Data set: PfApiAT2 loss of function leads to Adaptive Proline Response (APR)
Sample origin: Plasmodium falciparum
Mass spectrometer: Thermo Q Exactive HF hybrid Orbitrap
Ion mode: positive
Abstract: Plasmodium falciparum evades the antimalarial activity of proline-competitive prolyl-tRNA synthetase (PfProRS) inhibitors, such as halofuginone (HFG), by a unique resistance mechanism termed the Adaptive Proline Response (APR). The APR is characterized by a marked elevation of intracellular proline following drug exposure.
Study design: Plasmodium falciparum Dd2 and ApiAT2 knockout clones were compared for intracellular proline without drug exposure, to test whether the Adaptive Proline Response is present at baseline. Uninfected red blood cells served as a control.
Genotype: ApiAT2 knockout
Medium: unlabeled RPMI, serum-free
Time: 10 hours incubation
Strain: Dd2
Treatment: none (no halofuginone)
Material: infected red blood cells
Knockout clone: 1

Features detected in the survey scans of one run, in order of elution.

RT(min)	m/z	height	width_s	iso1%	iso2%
1.98	478.197	1.5e6	7	-	-
1.98	324.325	5.2e5	3	33	-
1.98	361.176	2.2e5	3	-	-
1.98	266.211	1.9e5	4	-	-
1.98	312.325	1.5e6	3	23	-
1.98	367.335	4.5e5	4	37	-
1.99	247.226	5.1e5	3	-	-
1.99	500.179	2.6e5	3	-	-
1.99	238.216	2.4e5	4	-	-
1.99	628.247	2.1e5	6	-	-
1.99	265.003	8.8e5	9	-	-
1.99	479.200	5.7e5	6	-	-
1.99	542.249	3.2e5	3	-	-
1.99	524.239	2.9e5	3	-	-
2.00	308.294	8.7e5	3	18	-
2.00	284.294	4.8e5	3	-	-
2.00	233.211	2.9e5	2	-	-
2.01	192.138	9.0e5	3	18	-
2.01	237.148	2.8e5	6	-	-
2.01	215.128	2.7e5	7	-	-
2.01	287.139	2.6e5	6	-	-
2.01	331.165	2.1e5	7	-	-
2.01	376.318	1.4e6	3	30	-
2.01	282.279	1.3e6	3	22	-
2.01	347.315	5.3e5	2	22	-
2.01	113.060	3.5e5	15	-	-
2.01	306.279	2.0e5	3	-	-
2.02	256.117	1.1e6	3	15	-
2.02	345.245	9.7e5	3	19	-
2.02	212.201	7.9e5	3	14	-
2.02	364.341	5.5e5	3	26	-
2.02	565.566	2.7e5	3	40	-
2.02	157.086	2.3e5	7	-	-
2.02	225.112	2.1e5	6	-	-
2.02	201.112	2.0e5	7	-	-
2.02	224.091	1.1e6	2	13	-
2.02	595.254	6.3e5	3	44	-
2.02	395.363	3.0e5	3	-	-
2.02	336.201	2.6e5	3	-	-
2.02	359.159	2.2e5	3	-	-
2.02	374.302	1.4e6	3	26	-
2.02	333.299	5.8e5	3	-	-
2.02	350.326	5.8e5	3	20	-
2.02	152.070	4.0e5	3	-	-
2.02	191.164	2.5e5	2	-	-
2.02	532.355	2.5e5	3	-	-
2.03	249.206	1.2e6	2	17	-
2.03	228.232	4.5e5	3	-	-
2.03	283.153	3.2e5	6	-	-
2.03	184.097	3.1e5	2	-	-
2.03	340.320	2.4e5	2	-	-
2.03	496.244	2.3e5	3	-	-
2.03	318.191	2.2e5	3	-	-
2.03	271.154	2.0e5	6	-	-
2.03	169.086	7.2e5	5	-	-
2.03	256.263	7.0e5	2	17	-
2.03	278.247	6.0e5	4	23	-
2.03	173.153	4.2e5	2	-	-
2.03	151.096	3.8e5	5	-	-
2.03	537.535	3.4e5	2	46	-
2.03	492.212	3.4e5	5	-	-
2.03	213.112	3.0e5	7	-	-
2.03	335.294	2.6e5	2	-	-
2.03	127.112	2.3e5	5	-	-
2.03	277.201	2.0e5	3	-	-
2.04	225.148	4.3e5	5	-	-
2.04	393.165	4.0e5	3	-	-
2.04	414.320	3.8e5	2	26	-
2.04	285.123	2.8e5	13	-	-
2.04	171.138	2.4e5	3	-	-
2.04	217.158	2.0e5	4	-	-
2.04	307.247	1.2e6	2	18	-
2.04	400.305	8.6e5	2	30	-
2.04	308.279	4.5e5	3	-	-
2.04	324.274	3.9e5	2	-	-
2.04	327.308	3.4e5	3	-	-
2.04	253.143	2.8e5	6	-	-
2.04	383.278	2.6e5	1	-	-
2.04	464.430	2.1e5	2	-	-
2.05	291.252	7.9e5	2	-	-
2.05	187.096	2.0e5	3	-	-
2.05	233.174	6.1e5	2	-	-
2.05	382.315	4.7e5	2	-	-
2.05	277.237	4.2e5	2	-	-
2.05	125.060	2.7e5	8	-	-
2.05	703.295	2.3e5	3	-	-
2.06	291.216	1.7e6	2	15	-
2.06	123.081	1.7e6	6	-	-
2.06	326.305	1.3e6	3	-	-
2.06	631.275	1.3e6	2	43	-
2.06	366.300	9.6e5	4	20	-
2.06	101.060	8.0e5	2	-	-
2.06	324.289	7.5e5	3	23	-
2.06	166.086	6.7e5	2	-	-
2.06	250.177	6.5e5	2	-	-
2.06	141.091	6.3e5	6	-	-
2.06	363.310	6.1e5	2	-	-
2.06	97.065	5.5e5	7	-	-
2.06	348.289	5.2e5	3	35	-
2.06	494.192	5.1e5	3	34	-
2.06	394.352	4.6e5	2	-	-
2.06	200.201	4.1e5	2	-	-
2.06	357.069	4.0e5	3	-	-
2.06	308.243	3.9e5	2	-	-
2.06	125.096	3.6e5	7	-	-
2.06	109.065	3.2e5	6	-	-
2.06	157.122	3.2e5	2	-	-
2.06	371.123	3.2e5	2	-	-
2.06	235.190	2.9e5	2	-	-
2.06	366.284	2.6e5	2	-	-
2.06	171.101	2.5e5	7	-	-
2.06	418.176	2.5e5	1	-	-
2.06	197.117	2.5e5	7	-	-
2.06	249.148	2.5e5	5	-	-
2.06	279.180	2.4e5	2	-	-
2.06	332.294	2.4e5	3	-	-
2.06	195.088	2.3e5	2	-	-
2.06	365.289	2.3e5	1	-	-
2.06	599.250	2.3e5	5	-	-
2.06	659.270	2.3e5	3	-	-
2.06	99.081	2.2e5	3	-	-
2.06	321.263	2.2e5	2	-	-
2.06	343.164	1.9e5	3	-	-
2.06	199.133	1.9e5	6	-	-
2.06	370.331	1.3e6	2	22	-
2.06	350.305	1.3e6	3	27	15
2.06	375.154	1.2e6	2	20	-
2.06	293.195	1.1e6	2	15	29
2.06	368.315	9.8e5	4	26	-
2.06	613.265	9.4e5	2	39	-
2.06	183.078	8.4e5	2	-	-
2.06	347.159	8.2e5	2	21	-
2.06	268.227	7.2e5	2	-	-
2.06	482.228	7.0e5	2	26	-
2.06	645.291	6.2e5	2	43	-
2.06	298.273	5.4e5	2	-	-
2.06	137.096	5.3e5	6	-	-
2.06	283.107	5.1e5	2	-	-
2.06	329.149	5.1e5	6	-	-
2.06	673.285	4.8e5	3	49	-
2.06	280.263	4.7e5	2	-	-
2.06	258.206	4.5e5	2	-	-
2.06	235.154	4.4e5	2	-	-
2.06	377.044	4.2e5	2	-	-
2.06	107.070	3.9e5	5	-	-
2.06	581.238	3.7e5	2	-	-
2.06	154.086	3.7e5	2	-	-
2.06	496.208	3.7e5	2	-	-
2.06	450.202	3.6e5	2	-	-
2.06	656.530	3.4e5	2	-	-
2.06	408.368	3.2e5	2	-	-
2.06	283.144	3.2e5	3	-	-
2.06	239.200	2.9e5	2	-	-
2.06	149.096	2.8e5	6	-	-
2.06	155.047	2.7e5	1	-	-
2.06	310.222	2.6e5	2	-	-
2.06	526.218	2.5e5	2	-	-
2.06	384.310	2.5e5	2	-	-
2.06	510.436	2.3e5	2	-	-
2.06	229.193	2.3e5	2	-	-
2.06	389.134	2.3e5	2	-	-
2.06	547.519	2.3e5	3	-	-
2.06	286.274	2.1e5	2	-	-
2.06	480.176	2.0e5	3	-	-
2.06	494.228	2.0e5	1	-	-
2.06	389.170	2.0e5	1	-	-
2.06	372.346	1.7e6	2	26	-
2.06	198.052	1.5e6	2	-	-
2.06	361.139	1.1e6	2	21	-
2.06	179.143	1.1e6	2	-	-
2.06	109.101	1.0e6	2	-	-
2.06	380.336	1.0e6	2	21	-
2.06	444.331	9.7e5	2	28	-
2.06	212.092	9.1e5	4	-	-
2.06	424.363	7.7e5	2	23	-
2.06	296.258	7.4e5	2	-	-
2.06	167.106	7.4e5	6	-	-
2.06	267.159	6.8e5	5	-	-
2.06	153.091	6.8e5	5	-	-
2.06	95.086	6.5e5	2	-	-
2.06	115.076	6.4e5	5	-	-
2.06	121.101	6.2e5	4	-	-
2.06	190.957	6.0e5	2	-	-
2.06	253.179	6.0e5	3	-	-
2.06	345.144	5.9e5	4	21	-
2.06	377.170	5.4e5	2	-	-
2.06	229.180	4.8e5	2	-	-
2.06	151.112	4.7e5	2	-	-
2.06	528.234	4.6e5	2	-	-
2.06	391.149	4.5e5	2	-	-
2.06	258.242	4.2e5	2	-	-
2.06	217.107	4.0e5	6	-	-
2.06	151.148	4.0e5	2	-	-
2.06	331.128	3.9e5	2	-	-
2.06	165.091	3.8e5	6	-	-
2.06	313.118	3.6e5	2	-	-
2.06	123.117	3.6e5	7	-	-
2.06	183.138	3.4e5	3	-	-
2.06	482.404	3.4e5	2	-	-
2.06	353.047	3.3e5	2	-	-
2.06	502.373	3.2e5	2	-	-
2.06	270.242	3.1e5	2	-	-
2.06	396.331	3.1e5	2	-	-
2.06	496.421	3.1e5	2	-	-
2.06	172.169	3.1e5	2	-	-
2.06	225.196	3.0e5	2	-	-
2.06	149.132	2.9e5	2	-	-
2.06	512.415	2.8e5	2	-	-
2.06	558.244	2.6e5	2	-	-
2.06	135.117	2.6e5	3	-	-
2.06	407.181	2.6e5	2	-	-
2.06	364.284	2.6e5	2	-	-
2.06	382.294	2.6e5	2	-	-
2.06	386.326	2.6e5	2	-	-
2.06	744.582	2.5e5	1	-	-
2.06	554.462	2.5e5	2	-	-
2.06	283.117	2.5e5	2	-	-
2.06	233.153	2.4e5	4	-	-
2.06	368.263	2.4e5	2	-	-
2.06	612.503	2.3e5	2	-	-
2.06	279.195	2.3e5	4	-	-
2.06	568.477	2.2e5	2	-	-
2.06	216.159	2.2e5	2	-	-
2.06	356.315	2.2e5	2	-	-
2.06	97.101	2.1e5	2	-	-
2.06	222.052	2.1e5	2	-	-
2.06	335.221	2.1e5	3	-	-
2.06	317.112	2.0e5	2	-	-
2.06	335.279	2.0e5	2	-	-
2.06	576.410	2.0e5	2	-	-
2.06	217.162	2.0e5	2	-	-
2.06	351.216	2.0e5	6	-	-
2.06	221.190	1.9e5	2	-	-
2.06	151.075	1.9e5	6	-	-
2.07	163.133	1.6e6	14	10	18
2.07	197.153	1.4e6	2	10	-
2.07	212.164	1.4e6	2	-	-
2.07	200.164	1.4e6	2	10	-
2.07	254.211	1.2e6	2	16	-
2.07	198.076	1.2e6	2	-	-
2.07	147.931	1.1e6	2	-	-
2.07	300.289	1.1e6	2	20	-
2.07	149.931	1.1e6	2	-	-
2.07	183.101	9.5e5	6	-	-
2.07	155.106	9.3e5	4	-	-
2.07	488.358	9.3e5	2	32	-
2.07	240.195	8.5e5	2	-	-
2.07	188.957	8.0e5	2	-	-
2.07	198.149	7.8e5	2	-	-
2.07	385.346	7.7e5	2	30	-
2.07	245.138	6.5e5	2	-	-
2.07	532.384	5.9e5	2	29	-
2.07	111.081	5.7e5	6	-	-
2.07	242.175	5.5e5	2	-	-
2.07	172.133	5.4e5	4	-	-
2.07	468.389	5.4e5	2	-	-
2.07	229.143	5.4e5	3	-	-
2.07	186.149	5.1e5	2	-	-
2.07	139.075	5.0e5	5	-	-
2.07	360.060	4.8e5	2	-	-
2.07	230.175	4.8e5	2	-	-
2.07	119.086	4.8e5	2	-	-
2.07	232.190	4.5e5	2	-	-
2.07	598.489	4.3e5	2	-	-
2.07	169.122	4.2e5	3	-	-
2.07	294.242	4.1e5	2	-	-
2.07	438.378	4.1e5	2	-	-
2.07	133.101	4.0e5	3	-	-
2.07	209.117	4.0e5	5	-	-
2.07	440.358	4.0e5	2	-	-
2.07	458.347	3.9e5	2	-	-
2.07	452.394	3.9e5	2	-	-
2.07	272.221	3.9e5	2	-	-
2.07	215.164	3.7e5	2	-	-
2.07	129.091	3.5e5	2	-	-
2.07	258.097	3.5e5	2	-	-
2.07	107.086	3.5e5	5	-	-
2.07	223.133	3.4e5	5	-	-
2.07	139.111	3.3e5	6	-	-
2.07	81.070	3.3e5	2	-	-
2.07	235.169	3.3e5	4	-	-
2.07	251.200	3.1e5	2	-	-
2.07	127.075	3.1e5	7	-	-
2.07	533.280	2.9e5	3	-	-
2.07	573.487	2.9e5	2	-	-
2.07	89.060	2.8e5	3	-	-
2.07	265.143	2.7e5	3	-	-
2.07	540.447	2.6e5	2	-	-
2.07	210.185	2.6e5	3	-	-
2.07	269.211	2.5e5	3	-	-
2.07	526.431	2.5e5	1	-	-
2.07	142.122	2.5e5	2	-	-
2.07	223.169	2.5e5	5	-	-
2.07	186.211	2.5e5	2	-	-
2.07	546.400	2.5e5	2	-	-
2.07	651.533	2.4e5	2	-	-
2.07	177.127	2.3e5	5	-	-
2.07	184.133	2.3e5	2	-	-
2.07	165.164	2.2e5	2	-	-
2.07	642.514	2.2e5	2	-	-
2.07	135.080	2.1e5	5	-	-
2.07	325.200	2.1e5	4	-	-
2.07	270.206	2.0e5	2	-	-
2.07	285.169	2.0e5	13	-	-
2.07	314.305	2.0e5	3	-	-
2.07	216.196	1.6e6	2	15	-
2.07	313.273	1.3e6	2	21	-
2.07	577.519	1.2e6	2	31	-
2.07	599.503	1.1e6	2	49	-
2.07	575.503	9.1e5	2	49	-
2.07	207.159	8.9e5	4	-	-
2.07	211.133	8.2e5	6	19	-
2.07	625.518	7.1e5	2	50	-
2.07	341.304	6.3e5	3	-	-
2.07	161.132	6.2e5	2	-	-
2.07	230.102	5.9e5	2	-	-
2.07	401.341	5.5e5	3	-	-
2.07	605.549	4.7e5	3	-	-
2.07	227.212	4.7e5	2	-	-
2.07	279.093	4.1e5	2	-	-
2.07	367.335	3.9e5	2	-	-
2.07	370.354	3.9e5	3	-	-
2.07	700.572	3.8e5	2	44	-
2.07	179.106	3.5e5	7	-	-
2.07	170.117	3.4e5	3	-	-
2.07	627.534	3.4e5	2	42	-
2.07	147.117	3.2e5	3	-	-
2.07	184.170	2.9e5	2	-	-
2.07	682.560	2.9e5	2	-	-
2.07	85.065	2.9e5	3	-	-
2.07	249.185	2.8e5	9	-	-
2.07	520.509	2.6e5	2	-	-
2.07	207.138	2.4e5	6	-	-
2.07	337.273	2.3e5	2	-	-
2.07	195.101	2.2e5	6	-	-
2.07	698.554	2.0e5	1	-	-
2.08	118.065	9.5e5	3	9	-
2.08	251.164	6.5e5	5	-	-
2.08	550.628	3.5e5	5	47	-
2.08	597.487	2.4e5	2	-	-
2.08	430.261	2.3e5	2	-	-
2.08	623.503	2.2e5	2	-	-
2.08	165.113	2.0e5	8	-	-
2.08	692.191	3.3e5	2	-	-
2.08	73.065	2.2e5	10	-	-
2.09	284.331	1.0e6	8	27	-
2.09	728.168	1.5e6	3	41	32
2.09	334.293	4.3e5	8	-	-
2.09	186.213	4.2e5	2	-	-
2.09	170.154	2.7e5	8	-	-
2.10	187.219	2.2e5	2	-	-
2.10	83.060	3.7e5	7	-	-
2.12	227.033	2.8e5	9	-	-
2.12	187.218	2.5e5	2	-	-
2.12	147.076	2.8e5	10	-	-
2.13	230.140	9.6e5	13	-	-
2.13	80.948	4.1e5	13	-	-
2.13	146.081	3.4e5	17	-	-
2.13	166.097	3.3e5	16	-	-
2.15	203.220	4.3e5	8	-	-
2.15	187.218	2.2e5	4	-	-
2.16	269.976	2.2e5	8	-	-
2.17	108.081	5.1e5	9	-	-
2.17	340.046	3.2e5	8	-	-
2.17	83.576	2.0e5	7	-	-
2.17	338.049	4.6e5	6	-	-
2.17	446.053	3.2e5	8	-	-
2.17	444.056	2.8e5	8	-	-
2.17	211.063	2.1e5	5	-	-
2.17	448.050	2.1e5	7	-	-
2.18	187.219	2.6e5	2	-	-
2.18	713.065	2.2e5	4	-	-
2.18	336.052	2.1e5	6	-	-
2.19	74.096	6.0e5	15	-	-
2.21	164.092	2.8e5	21	-	-
2.22	74.096	7.5e5	2	-	-
2.24	638.571	1.7e6	1	40	-
2.24	612.555	1.2e6	4	40	10
2.24	640.586	1.1e6	4	49	8
2.24	636.555	1.0e6	1	43	-
2.24	463.331	9.9e5	1	30	-
2.24	637.304	8.5e5	1	36	-
2.24	74.096	8.4e5	1	-	-
2.24	421.284	8.2e5	1	29	-
2.24	654.331	8.1e5	1	32	-
2.24	663.453	8.0e5	1	46	-
2.24	462.324	7.7e5	1	-	-
2.24	660.555	7.3e5	1	48	-
2.24	634.539	6.4e5	1	48	-
2.24	420.276	6.0e5	1	-	-
2.24	532.355	5.1e5	1	31	-
2.24	610.539	4.5e5	1	38	-
2.24	383.330	4.4e5	1	28	-
2.24	675.674	4.3e5	1	48	-
2.24	662.571	4.1e5	1	44	-
2.24	605.550	3.9e5	5	-	-
2.24	658.540	3.5e5	1	36	-
2.24	337.273	3.3e5	2	-	-
2.24	686.570	3.1e5	1	37	-
2.24	365.222	2.7e5	1	-	-
